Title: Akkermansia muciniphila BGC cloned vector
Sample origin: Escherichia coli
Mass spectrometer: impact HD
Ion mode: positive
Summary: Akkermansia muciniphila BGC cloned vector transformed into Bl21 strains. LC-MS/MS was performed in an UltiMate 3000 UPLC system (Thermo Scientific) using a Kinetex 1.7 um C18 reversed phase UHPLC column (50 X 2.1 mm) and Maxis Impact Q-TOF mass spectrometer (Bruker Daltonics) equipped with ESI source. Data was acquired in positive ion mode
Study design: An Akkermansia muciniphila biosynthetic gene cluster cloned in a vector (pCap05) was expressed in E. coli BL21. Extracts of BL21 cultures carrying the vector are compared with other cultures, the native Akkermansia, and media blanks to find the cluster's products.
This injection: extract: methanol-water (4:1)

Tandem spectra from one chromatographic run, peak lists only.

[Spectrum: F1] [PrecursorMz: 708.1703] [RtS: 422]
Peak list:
- 224.0644 5
- 285.0123 5
- 287.0108 5
- 294.2807 3
- 300.0638 6
- 301.0594 6
- 302.0594 4
- 355.0678 5
- 356.0699 11
- 357.0731 11
- 358.0670 7
- 360.0313 4
- 361.0266 9
- 373.0953 4
- 563.5089 16
- 564.5063 18
- 565.5126 9
- 708.1707 100

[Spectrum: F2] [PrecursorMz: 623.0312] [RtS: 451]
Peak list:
- 248.9801 4
- 287.9456 5
- 289.9463 6
- 331.9536 9
- 333.9479 5
- 351.9605 8
- 353.9577 6
- 393.9697 21
- 413.9756 14
- 415.9727 14
- 455.9871 19
- 457.9813 8
- 475.9927 21
- 477.9891 38
- 478.9826 4
- 540.0062 93
- 541.0086 13
- 558.0167 30
- 623.0307 100

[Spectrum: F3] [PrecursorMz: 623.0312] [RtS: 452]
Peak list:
- 245.9384 5
- 269.9340 4
- 287.9476 4
- 289.9426 5
- 331.9534 12
- 333.9490 5
- 351.9604 7
- 353.9552 5
- 393.9690 20
- 395.9627 4
- 413.9764 11
- 415.9697 11
- 455.9889 17
- 457.9825 4
- 475.9921 20
- 477.9893 39
- 478.9878 5
- 540.0051 98
- 541.0087 11
- 558.0158 26
- 623.0321 100

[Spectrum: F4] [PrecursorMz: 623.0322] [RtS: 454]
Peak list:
- 289.9434 7
- 329.9557 4
- 331.9545 11
- 333.9502 4
- 351.9594 7
- 373.9625 4
- 393.9695 21
- 413.9770 12
- 415.9745 11
- 455.9881 14
- 457.9835 6
- 475.9923 19
- 477.9889 31
- 540.0058 88
- 541.0072 9
- 558.0127 31
- 623.0327 100

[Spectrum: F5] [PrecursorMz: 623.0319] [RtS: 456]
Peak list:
- 269.9347 5
- 289.9484 4
- 329.9598 5
- 331.9556 10
- 351.9585 7
- 353.9555 5
- 393.9697 21
- 411.9801 4
- 413.9767 14
- 415.9723 13
- 455.9887 16
- 457.9845 5
- 475.9946 19
- 477.9906 37
- 478.9838 4
- 540.0052 100
- 541.0093 13
- 558.0166 30
- 623.0315 98

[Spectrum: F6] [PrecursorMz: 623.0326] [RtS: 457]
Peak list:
- 287.9468 4
- 289.9426 11
- 329.9583 4
- 331.9542 15
- 349.9638 4
- 351.9566 9
- 353.9554 6
- 373.9596 5
- 393.9706 18
- 395.9675 6
- 413.9767 16
- 415.9720 12
- 455.9878 19
- 457.9820 7
- 475.9912 24
- 477.9886 37
- 478.9881 5
- 540.0063 91
- 541.0103 10
- 558.0161 32
- 620.4435 6
- 623.0320 100

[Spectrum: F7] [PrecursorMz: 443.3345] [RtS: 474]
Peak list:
- 107.9669 5
- 209.0765 5
- 357.1406 5
- 443.3358 100

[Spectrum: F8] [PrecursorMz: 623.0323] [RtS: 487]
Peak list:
- 107.9669 8
- 125.9900 8
- 204.9748 7
- 268.9883 7
- 289.9397 11
- 290.9270 10
- 311.9489 6
- 331.9518 14
- 351.9585 14
- 393.9724 28
- 411.9813 8
- 413.9756 17
- 415.9668 14
- 455.9904 23
- 475.9965 22
- 477.9901 52
- 540.0062 100
- 541.0049 11
- 558.0165 50
- 620.4332 10
- 621.4376 5
- 623.0312 98

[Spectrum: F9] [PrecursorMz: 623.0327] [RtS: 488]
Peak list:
- 245.9372 7
- 289.9362 5
- 292.9205 5
- 329.9558 5
- 331.9526 14
- 333.9454 5
- 351.9633 11
- 393.9738 22
- 413.9752 13
- 415.9688 8
- 455.9899 21
- 457.9787 5
- 475.9952 23
- 477.9904 44
- 494.0068 6
- 540.0055 82
- 541.0131 12
- 558.0179 28
- 559.0235 5
- 620.4437 5
- 621.4248 5
- 623.0313 100

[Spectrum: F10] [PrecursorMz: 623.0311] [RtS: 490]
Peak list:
- 245.9386 6
- 289.9442 6
- 290.9254 5
- 309.9508 5
- 331.9526 5
- 333.9480 8
- 351.9618 5
- 354.9432 5
- 393.9693 12
- 395.9658 4
- 413.9750 9
- 415.9793 8
- 455.9871 12
- 475.9927 22
- 477.9903 36
- 540.0095 75
- 541.0161 8
- 558.0164 32
- 602.0262 5
- 620.4494 11
- 621.4352 5
- 623.0341 100

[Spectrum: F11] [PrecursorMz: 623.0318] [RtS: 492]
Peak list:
- 107.9690 9
- 206.9667 5
- 248.9763 6
- 269.9375 6
- 289.9440 7
- 311.9430 6
- 331.9518 13
- 333.9469 5
- 351.9632 8
- 353.9606 6
- 393.9739 25
- 413.9776 14
- 415.9735 9
- 455.9901 20
- 457.9836 9
- 475.9928 20
- 477.9936 25
- 540.0064 78
- 541.0054 12
- 558.0164 20
- 620.4437 8
- 623.0305 100

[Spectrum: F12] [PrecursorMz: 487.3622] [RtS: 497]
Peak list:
- 176.0662 7
- 487.3608 100

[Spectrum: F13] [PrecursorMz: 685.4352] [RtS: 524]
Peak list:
- 175.0368 1
- 176.0668 2
- 209.9440 1
- 685.4363 100

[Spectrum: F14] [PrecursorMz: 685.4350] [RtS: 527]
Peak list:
- 176.0635 1
- 685.4350 100

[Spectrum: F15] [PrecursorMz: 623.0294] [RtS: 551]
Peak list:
- 158.9659 11
- 216.9211 10
- 218.9210 6
- 226.9514 25
- 287.9478 6
- 289.9424 7
- 331.9479 8
- 351.9605 10
- 393.9699 19
- 413.9785 15
- 415.9730 11
- 455.9857 20
- 475.9915 18
- 477.9904 35
- 495.9929 6
- 540.0062 83
- 541.0088 18
- 558.0145 21
- 559.0228 8
- 619.4351 8
- 621.4080 8
- 623.0314 100

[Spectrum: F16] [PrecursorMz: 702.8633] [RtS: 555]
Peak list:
- 90.9772 6
- 158.9645 28
- 226.9514 100
- 294.9397 6
- 362.9270 17
- 430.9139 7

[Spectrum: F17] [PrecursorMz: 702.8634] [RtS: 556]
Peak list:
- 90.9767 6
- 158.9637 23
- 226.9520 100
- 227.9554 5
- 294.9386 5
- 362.9253 16
- 430.9117 6
- 563.5087 5

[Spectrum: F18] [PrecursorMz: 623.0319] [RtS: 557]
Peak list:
- 269.9390 6
- 287.9484 5
- 289.9417 6
- 309.9491 4
- 331.9522 12
- 351.9608 8
- 353.9531 4
- 393.9731 17
- 395.9688 5
- 413.9763 15
- 415.9720 13
- 455.9870 12
- 457.9859 6
- 475.9934 19
- 477.9894 29
- 478.9852 9
- 540.0058 89
- 541.0077 10
- 558.0170 27
- 559.0207 5
- 623.0323 100

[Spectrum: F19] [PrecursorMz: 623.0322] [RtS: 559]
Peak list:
- 125.9895 4
- 269.9356 4
- 289.9425 6
- 331.9548 11
- 349.9643 4
- 351.9583 6
- 353.9567 6
- 393.9713 15
- 413.9756 12
- 415.9722 9
- 455.9875 15
- 457.9809 4
- 475.9930 17
- 477.9886 27
- 540.0068 83
- 541.0082 10
- 558.0170 24
- 559.0227 4
- 623.0311 100

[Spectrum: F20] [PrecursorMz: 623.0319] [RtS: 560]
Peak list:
- 269.9376 5
- 287.9483 6
- 289.9398 4
- 290.9265 6
- 331.9543 8
- 351.9590 7
- 353.9543 5
- 371.9667 4
- 393.9709 26
- 413.9781 11
- 415.9734 13
- 455.9865 19
- 457.9827 6
- 475.9935 20
- 477.9886 38
- 478.9851 4
- 540.0059 100
- 541.0101 10
- 558.0166 31
- 623.0328 99

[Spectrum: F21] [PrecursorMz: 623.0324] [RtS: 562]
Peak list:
- 287.9475 5
- 289.9420 8
- 331.9530 13
- 351.9597 11
- 353.9534 4
- 393.9694 18
- 395.9669 6
- 413.9763 11
- 415.9720 12
- 455.9869 18
- 457.9818 6
- 475.9938 20
- 477.9892 31
- 540.0052 89
- 541.0087 9
- 558.0167 32
- 623.0320 100

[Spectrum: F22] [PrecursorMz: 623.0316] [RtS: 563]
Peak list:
- 289.9435 5
- 291.9393 5
- 329.9558 4
- 331.9532 10
- 351.9592 8
- 353.9565 4
- 393.9709 19
- 395.9677 4
- 413.9759 16
- 415.9711 12
- 455.9864 17
- 457.9810 5
- 475.9925 18
- 477.9888 31
- 540.0060 85
- 541.0099 11
- 558.0169 31
- 559.0192 5
- 623.0320 100

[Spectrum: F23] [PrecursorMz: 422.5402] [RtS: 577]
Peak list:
- 98.9763 10
- 131.0012 95
- 149.0121 100
- 167.0214 78

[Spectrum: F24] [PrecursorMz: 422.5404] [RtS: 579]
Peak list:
- 131.0034 57
- 149.0123 100
- 167.0220 39
- 307.4976 15
- 317.5005 15
- 320.4884 15
- 327.5025 25
- 376.5186 23

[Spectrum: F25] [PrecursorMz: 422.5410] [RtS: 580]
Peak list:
- 131.0022 100
- 137.0130 13
- 149.0128 82
- 167.0227 36
- 273.9235 15
- 393.9775 13

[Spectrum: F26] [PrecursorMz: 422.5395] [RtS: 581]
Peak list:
- 86.1000 24
- 131.0033 100
- 149.0130 87
- 167.0207 52

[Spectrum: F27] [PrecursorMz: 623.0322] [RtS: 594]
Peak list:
- 269.9379 4
- 287.9456 5
- 289.9432 7
- 291.9395 4
- 329.9579 4
- 331.9537 12
- 333.9488 4
- 351.9601 8
- 353.9542 5
- 393.9708 22
- 395.9666 4
- 413.9767 14
- 415.9755 12
- 455.9860 19
- 457.9828 6
- 475.9944 22
- 477.9886 37
- 540.0056 94
- 541.0078 11
- 558.0153 34
- 559.0212 5
- 623.0321 100

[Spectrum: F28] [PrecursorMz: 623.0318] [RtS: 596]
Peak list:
- 247.9322 4
- 289.9440 6
- 290.9253 5
- 291.9383 4
- 329.9576 4
- 331.9554 10
- 333.9485 4
- 351.9583 7
- 353.9562 5
- 393.9716 20
- 413.9756 15
- 415.9732 12
- 455.9879 18
- 457.9818 6
- 475.9941 19
- 477.9889 37
- 478.9882 4
- 540.0063 89
- 541.0092 10
- 558.0152 32
- 559.0201 4
- 623.0323 100

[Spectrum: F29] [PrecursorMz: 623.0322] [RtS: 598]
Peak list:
- 125.9916 5
- 289.9420 6
- 291.9376 4
- 331.9536 10
- 333.9480 4
- 351.9611 6
- 353.9566 5
- 393.9709 23
- 395.9675 5
- 413.9774 15
- 415.9713 12
- 455.9869 20
- 457.9837 6
- 475.9931 20
- 477.9887 36
- 478.9898 5
- 540.0062 95
- 541.0109 9
- 558.0169 35
- 623.0317 100

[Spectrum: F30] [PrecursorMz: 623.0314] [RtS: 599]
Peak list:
- 289.9424 4
- 291.9385 4
- 331.9534 10
- 351.9609 6
- 353.9565 4
- 371.9686 3
- 393.9708 17
- 413.9783 11
- 415.9727 14
- 455.9863 16
- 457.9833 5
- 475.9936 20
- 477.9894 31
- 540.0056 77
- 541.0085 9
- 558.0164 26
- 623.0322 100

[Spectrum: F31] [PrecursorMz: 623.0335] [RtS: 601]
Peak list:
- 287.9466 5
- 289.9428 5
- 290.9285 4
- 291.9395 4
- 331.9536 9
- 351.9615 7
- 393.9710 17
- 413.9775 13
- 415.9746 12
- 455.9888 18
- 457.9849 6
- 475.9948 20
- 477.9895 33
- 478.9889 5
- 540.0073 92
- 541.0090 12
- 558.0172 30
- 559.0201 4
- 623.0330 100
